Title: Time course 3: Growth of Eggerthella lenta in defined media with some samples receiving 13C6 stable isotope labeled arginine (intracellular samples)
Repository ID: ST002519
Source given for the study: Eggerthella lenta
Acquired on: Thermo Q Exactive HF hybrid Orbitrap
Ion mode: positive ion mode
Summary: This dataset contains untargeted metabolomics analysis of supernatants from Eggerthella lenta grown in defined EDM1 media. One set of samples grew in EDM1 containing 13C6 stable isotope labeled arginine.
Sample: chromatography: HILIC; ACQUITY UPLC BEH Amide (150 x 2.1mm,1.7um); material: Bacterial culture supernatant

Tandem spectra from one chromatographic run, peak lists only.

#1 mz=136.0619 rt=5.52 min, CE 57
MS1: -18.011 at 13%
109.0524(1000), 110.0597(709), 121.0395(385), 121.0647(467)

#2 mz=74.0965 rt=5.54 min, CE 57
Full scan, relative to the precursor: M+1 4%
74.0603(10), 74.0965(1000)

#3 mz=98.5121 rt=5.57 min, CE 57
55.9347(360), 56.9425(692), 57.9350(47), 70.0653(51), 72.9372(1000), 90.9478(794)

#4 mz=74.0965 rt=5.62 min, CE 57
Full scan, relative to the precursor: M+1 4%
57.0450(203), 74.0965(1000)

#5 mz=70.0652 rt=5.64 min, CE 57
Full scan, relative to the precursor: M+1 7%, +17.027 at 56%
68.0496(22), 70.0652(1000)

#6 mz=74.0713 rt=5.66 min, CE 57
57.0450(1000), 74.0714(294)

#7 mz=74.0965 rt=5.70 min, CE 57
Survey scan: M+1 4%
57.0448(6), 74.0965(1000)

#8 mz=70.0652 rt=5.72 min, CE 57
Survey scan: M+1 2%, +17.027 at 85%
68.0495(21), 70.0653(1000)

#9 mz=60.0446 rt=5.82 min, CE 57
60.0446(1000), 60.0555(708), 60.0639(729)

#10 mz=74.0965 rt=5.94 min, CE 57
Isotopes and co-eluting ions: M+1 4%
56.0497(7), 74.0965(1000)

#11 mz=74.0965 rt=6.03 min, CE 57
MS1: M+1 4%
74.0601(12), 74.0965(1000)

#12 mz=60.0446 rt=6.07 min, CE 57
60.0446(1000), 60.0556(998), 60.0639(952)

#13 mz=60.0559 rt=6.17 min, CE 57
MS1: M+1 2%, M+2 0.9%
60.0559(1000)

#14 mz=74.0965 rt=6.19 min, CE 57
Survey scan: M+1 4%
56.0498(6), 74.0965(1000)

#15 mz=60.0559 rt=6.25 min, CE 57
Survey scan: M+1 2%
60.0558(1000)

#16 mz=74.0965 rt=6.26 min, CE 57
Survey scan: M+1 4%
56.0497(5), 74.0965(1000)

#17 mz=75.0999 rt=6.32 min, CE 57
68.3073(11), 75.0999(1000)

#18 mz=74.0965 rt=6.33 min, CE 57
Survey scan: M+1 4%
74.0602(8), 74.0965(1000)

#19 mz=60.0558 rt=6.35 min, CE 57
60.0447(396), 60.0558(1000), 60.0639(308)

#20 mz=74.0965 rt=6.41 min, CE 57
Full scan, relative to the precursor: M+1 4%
57.0335(5), 74.0965(1000)

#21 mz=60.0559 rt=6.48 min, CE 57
60.0447(550), 60.0558(1000), 60.0639(353)

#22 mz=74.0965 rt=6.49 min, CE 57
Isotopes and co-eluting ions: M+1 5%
74.0603(6), 74.0965(1000)

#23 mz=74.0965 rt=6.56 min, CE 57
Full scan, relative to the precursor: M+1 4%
74.0602(7), 74.0965(1000)

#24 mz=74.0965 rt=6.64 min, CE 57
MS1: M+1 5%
56.0498(6), 74.0965(1000)

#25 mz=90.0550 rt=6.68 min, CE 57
72.0810(1000), 90.0553(571)

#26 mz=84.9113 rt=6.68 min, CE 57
84.0811(17), 84.9113(1000), 85.0762(6)

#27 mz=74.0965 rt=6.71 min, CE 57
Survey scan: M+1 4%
74.0602(8), 74.0965(1000)

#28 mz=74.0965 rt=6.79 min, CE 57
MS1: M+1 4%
56.0496(8), 74.0965(1000)

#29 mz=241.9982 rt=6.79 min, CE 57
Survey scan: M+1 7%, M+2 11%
241.9981(1000), 242.0564(8)

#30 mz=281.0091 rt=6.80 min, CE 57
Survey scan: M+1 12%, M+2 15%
70.2537(10), 112.8960(22), 281.0091(1000)

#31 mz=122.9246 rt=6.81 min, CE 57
73.0112(656), 94.9294(1000), 117.9402(659)

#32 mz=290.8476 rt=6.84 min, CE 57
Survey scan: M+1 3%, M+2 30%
122.9247(1000), 206.8864(129)

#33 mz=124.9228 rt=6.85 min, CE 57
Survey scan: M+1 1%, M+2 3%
58.9933(865), 59.4376(988), 74.0749(1000), 78.2391(991), 105.8245(910)

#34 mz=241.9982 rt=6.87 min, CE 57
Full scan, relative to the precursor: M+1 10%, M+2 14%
83.9205(15), 105.2007(13), 241.9981(1000)

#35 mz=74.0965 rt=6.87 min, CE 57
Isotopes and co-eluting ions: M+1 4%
56.0498(10), 74.0965(1000)

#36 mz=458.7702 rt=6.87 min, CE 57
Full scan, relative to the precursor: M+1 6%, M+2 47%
122.9246(915), 206.8861(1000), 290.8474(122)

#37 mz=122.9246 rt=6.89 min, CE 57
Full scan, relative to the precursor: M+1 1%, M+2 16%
50.7701(1000), 59.8173(824), 90.8534(956), 94.5929(814), 104.8913(870), 115.6296(854), 117.8498(871)

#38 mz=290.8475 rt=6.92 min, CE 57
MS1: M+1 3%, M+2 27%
122.9246(1000), 206.8862(128)

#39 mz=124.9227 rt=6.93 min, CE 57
56.3709(807), 93.5593(1000)

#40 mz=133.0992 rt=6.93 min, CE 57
86.0966(215), 87.0998(1000)

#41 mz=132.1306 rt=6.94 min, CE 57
86.0965(1000)

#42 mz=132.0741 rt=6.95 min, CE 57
86.0965(1000)

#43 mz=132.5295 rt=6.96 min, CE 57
67.4384(24), 72.0639(26), 86.0965(1000), 87.0999(73), 104.2662(28), 113.2657(25), 120.3607(25)

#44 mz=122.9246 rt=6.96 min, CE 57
55.9975(949), 63.6567(832), 70.6603(866), 97.4822(876), 99.3063(899), 115.0928(1000)

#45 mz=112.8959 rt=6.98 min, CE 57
93.0533(164), 104.8896(159), 106.8949(187), 112.8958(1000)

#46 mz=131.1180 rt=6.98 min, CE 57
86.0965(1000)

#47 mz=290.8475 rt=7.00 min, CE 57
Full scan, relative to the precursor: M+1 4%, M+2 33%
122.9246(1000), 206.8862(135)

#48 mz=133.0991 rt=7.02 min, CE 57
51.7866(30), 54.5595(23), 86.0966(197), 87.0998(1000), 125.2176(29)

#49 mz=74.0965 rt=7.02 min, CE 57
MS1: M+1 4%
56.0498(9), 74.0965(1000)

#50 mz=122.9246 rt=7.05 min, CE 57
64.8633(911), 111.8453(1000), 114.1591(935)

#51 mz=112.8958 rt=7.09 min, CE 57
70.0654(232), 85.0756(161), 112.8958(1000)

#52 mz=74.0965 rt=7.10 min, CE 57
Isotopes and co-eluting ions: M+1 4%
56.0497(10), 74.0965(1000)

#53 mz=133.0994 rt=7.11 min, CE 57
69.0700(49), 70.0733(172), 86.0965(216), 87.0998(1000)

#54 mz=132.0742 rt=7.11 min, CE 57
57.0575(36), 69.0700(210), 86.0965(1000)

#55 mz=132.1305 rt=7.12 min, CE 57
69.0700(156), 86.0965(1000)

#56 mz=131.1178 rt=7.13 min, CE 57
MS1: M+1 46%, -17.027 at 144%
69.0700(166), 86.0964(1000)

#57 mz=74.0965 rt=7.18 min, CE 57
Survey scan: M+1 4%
56.0498(12), 74.0965(1000)

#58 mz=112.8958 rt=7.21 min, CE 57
51.0517(246), 51.9152(187), 70.0651(602), 85.0761(324), 95.0601(237), 112.8955(1000)

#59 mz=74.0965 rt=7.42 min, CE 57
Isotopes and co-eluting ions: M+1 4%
56.0498(13), 74.0965(1000)

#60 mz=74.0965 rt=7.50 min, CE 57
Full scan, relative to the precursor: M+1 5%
56.0497(16), 74.0965(1000)

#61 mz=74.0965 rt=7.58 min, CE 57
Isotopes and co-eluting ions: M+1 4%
56.0497(19), 74.0965(1000)

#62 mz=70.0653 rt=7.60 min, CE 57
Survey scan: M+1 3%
68.0496(24), 70.0653(1000)

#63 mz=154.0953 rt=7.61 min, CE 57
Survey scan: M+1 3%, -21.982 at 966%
111.0894(908), 154.0961(1000)

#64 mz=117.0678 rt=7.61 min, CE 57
70.0653(286), 71.0686(1000)

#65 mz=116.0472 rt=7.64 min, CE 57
70.0653(1000)

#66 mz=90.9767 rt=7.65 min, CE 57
58.3864(357), 65.0387(1000), 72.9910(389)

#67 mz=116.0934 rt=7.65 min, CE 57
70.0653(1000)

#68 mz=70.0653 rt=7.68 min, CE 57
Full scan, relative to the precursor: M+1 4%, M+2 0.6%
68.0496(20), 70.0653(1000)

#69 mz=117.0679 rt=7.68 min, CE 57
70.0653(278), 71.0686(1000), 72.0809(75)

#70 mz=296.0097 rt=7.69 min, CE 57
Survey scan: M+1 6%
160.0347(1000)

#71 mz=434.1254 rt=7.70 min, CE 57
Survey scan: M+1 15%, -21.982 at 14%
160.0347(1000), 297.0800(280), 434.1255(243)

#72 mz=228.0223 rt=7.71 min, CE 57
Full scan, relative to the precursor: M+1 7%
160.0347(1000)

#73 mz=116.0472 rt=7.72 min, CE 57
70.0653(1000)

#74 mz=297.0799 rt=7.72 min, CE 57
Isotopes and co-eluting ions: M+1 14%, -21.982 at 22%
160.0347(1000), 297.0799(47)

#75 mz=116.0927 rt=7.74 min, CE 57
70.0653(1000)

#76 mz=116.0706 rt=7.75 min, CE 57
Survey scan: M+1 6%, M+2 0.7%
70.0653(1000), 116.0708(131)

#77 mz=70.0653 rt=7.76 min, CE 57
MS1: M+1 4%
68.0497(20), 70.0653(1000)

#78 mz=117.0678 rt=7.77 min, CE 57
70.0653(256), 71.0686(1000), 72.0809(72)

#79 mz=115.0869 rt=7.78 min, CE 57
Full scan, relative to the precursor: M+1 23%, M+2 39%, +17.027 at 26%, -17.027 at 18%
70.0653(1000)

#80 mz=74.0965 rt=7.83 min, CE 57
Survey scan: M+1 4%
56.0497(12), 74.0965(1000)

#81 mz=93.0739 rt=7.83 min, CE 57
50.4838(908), 52.9077(818), 59.5426(835), 59.6820(822), 70.7245(1000), 75.6754(943)

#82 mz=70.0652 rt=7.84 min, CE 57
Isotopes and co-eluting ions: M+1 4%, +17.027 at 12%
68.0497(19), 70.0653(1000)

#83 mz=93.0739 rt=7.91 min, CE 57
61.9100(863), 78.6465(1000)

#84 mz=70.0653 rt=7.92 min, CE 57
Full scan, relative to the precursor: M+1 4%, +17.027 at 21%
68.0497(19), 70.0653(1000)

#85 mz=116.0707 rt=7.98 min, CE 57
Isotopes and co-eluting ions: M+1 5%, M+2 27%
70.0653(1000), 116.0707(138)

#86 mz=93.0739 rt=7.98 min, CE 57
53.7775(932), 56.9715(943), 63.4384(1000), 71.1860(985), 78.8627(988)

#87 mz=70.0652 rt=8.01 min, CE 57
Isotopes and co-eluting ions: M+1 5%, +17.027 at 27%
68.0497(18), 70.0653(1000)

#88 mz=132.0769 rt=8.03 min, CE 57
59.0543(25), 69.0700(53), 86.0965(1000)

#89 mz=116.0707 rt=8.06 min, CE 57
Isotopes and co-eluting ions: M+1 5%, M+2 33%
70.0653(1000), 116.0708(94)

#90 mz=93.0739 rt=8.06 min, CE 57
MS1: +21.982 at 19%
53.5360(835), 67.9977(905), 70.0880(815), 70.5347(819), 75.3181(1000)

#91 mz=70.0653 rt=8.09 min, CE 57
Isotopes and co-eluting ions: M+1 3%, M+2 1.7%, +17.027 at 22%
68.0496(15), 70.0653(1000)
